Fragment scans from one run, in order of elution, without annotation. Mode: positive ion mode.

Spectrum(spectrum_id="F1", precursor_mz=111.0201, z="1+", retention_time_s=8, ms2={56.9652: 0.245, 79.0180: 0.325, 87.0041: 0.512, 88.0042: 1.000, 88.0231: 0.326, 89.0019: 0.228, 96.0093: 0.105, 97.0095: 0.976, 98.0072: 0.255, 106.0147: 0.078})

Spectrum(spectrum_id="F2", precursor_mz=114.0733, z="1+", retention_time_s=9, ms2={55.9348: 0.117, 72.9373: 0.070, 73.0470: 0.170, 90.9476: 0.054, 91.0573: 1.000, 93.0366: 0.031})

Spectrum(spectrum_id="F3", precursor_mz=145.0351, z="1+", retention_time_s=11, ms2={56.9652: 0.048, 84.9597: 1.000, 97.0075: 0.091, 102.9702: 0.364, 116.9720: 0.047, 118.9673: 0.071, 120.9808: 0.278, 121.9661: 0.154, 122.0192: 0.904, 138.9912: 0.039})

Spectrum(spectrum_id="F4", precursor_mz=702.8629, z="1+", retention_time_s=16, ms2={90.9765: 0.444, 158.9640: 0.507, 191.0402: 0.074, 226.9514: 1.000, 294.9381: 0.048, 362.9263: 0.208, 430.9115: 0.043})

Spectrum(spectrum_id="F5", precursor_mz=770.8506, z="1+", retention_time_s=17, ms2={90.9765: 0.385, 120.0030: 0.033, 158.9639: 0.410, 160.0349: 0.082, 191.0401: 0.249, 220.0676: 0.030, 226.9514: 1.000, 296.0084: 0.031, 362.9262: 0.232, 430.9157: 0.074})

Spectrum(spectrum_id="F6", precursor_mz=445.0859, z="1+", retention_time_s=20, ms2={98.9751: 0.091, 116.9857: 0.080, 144.9808: 0.086, 158.9964: 0.661, 162.9913: 0.156, 177.0069: 0.544, 205.0014: 0.098, 219.0175: 1.000, 265.0223: 0.159, 279.0380: 0.294})

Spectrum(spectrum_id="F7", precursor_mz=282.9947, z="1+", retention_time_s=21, ms2={98.9754: 0.177, 116.9857: 0.153, 144.9807: 0.142, 148.9740: 0.148, 158.9965: 0.306, 162.9913: 0.266, 176.9691: 1.000, 177.0067: 0.349, 177.9673: 0.153, 200.0435: 0.183})

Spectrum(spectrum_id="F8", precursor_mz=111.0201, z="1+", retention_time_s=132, ms2={56.9652: 0.271, 79.0180: 0.342, 87.0041: 0.372, 88.0042: 0.987, 88.0231: 0.377, 89.0019: 0.218, 96.0092: 0.059, 97.0095: 1.000, 98.0071: 0.221, 106.0147: 0.110})

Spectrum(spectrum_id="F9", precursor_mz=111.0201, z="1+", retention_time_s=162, ms2={56.9652: 0.285, 79.0180: 0.361, 87.0041: 0.346, 88.0042: 1.000, 88.0231: 0.359, 89.0019: 0.216, 96.0093: 0.070, 97.0095: 0.979, 98.0071: 0.240, 106.0147: 0.092})

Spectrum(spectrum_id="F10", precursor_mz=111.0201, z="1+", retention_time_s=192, ms2={56.9652: 0.215, 79.0180: 0.260, 87.0040: 0.360, 88.0042: 1.000, 88.0231: 0.263, 89.0019: 0.210, 96.0092: 0.048, 97.0095: 0.966, 98.0071: 0.225, 106.0147: 0.069})

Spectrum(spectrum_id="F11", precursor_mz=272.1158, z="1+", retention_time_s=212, ms2={84.9598: 0.597, 192.9106: 0.192, 192.9612: 1.000, 210.9714: 0.547, 213.0800: 0.238, 215.9773: 0.769, 230.8911: 0.109, 231.0900: 0.818, 248.9011: 0.200, 249.1003: 0.418})

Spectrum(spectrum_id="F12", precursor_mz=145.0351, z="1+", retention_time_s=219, ms2={56.9652: 0.033, 62.9293: 0.054, 84.9597: 0.681, 97.0076: 0.088, 102.9702: 0.234, 118.9672: 0.049, 120.9807: 0.188, 121.9660: 0.286, 122.0192: 1.000})

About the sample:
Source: Homo sapiens
Acquired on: Q Exactive
Sample: material: serum (NIST SRM 1950); extract: 80% ethanol; dose: dilution factor 25; method: Luna 1.6 um C18 PS
Data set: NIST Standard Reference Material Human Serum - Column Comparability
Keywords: GNPS, NIST, Serum, Chromatography
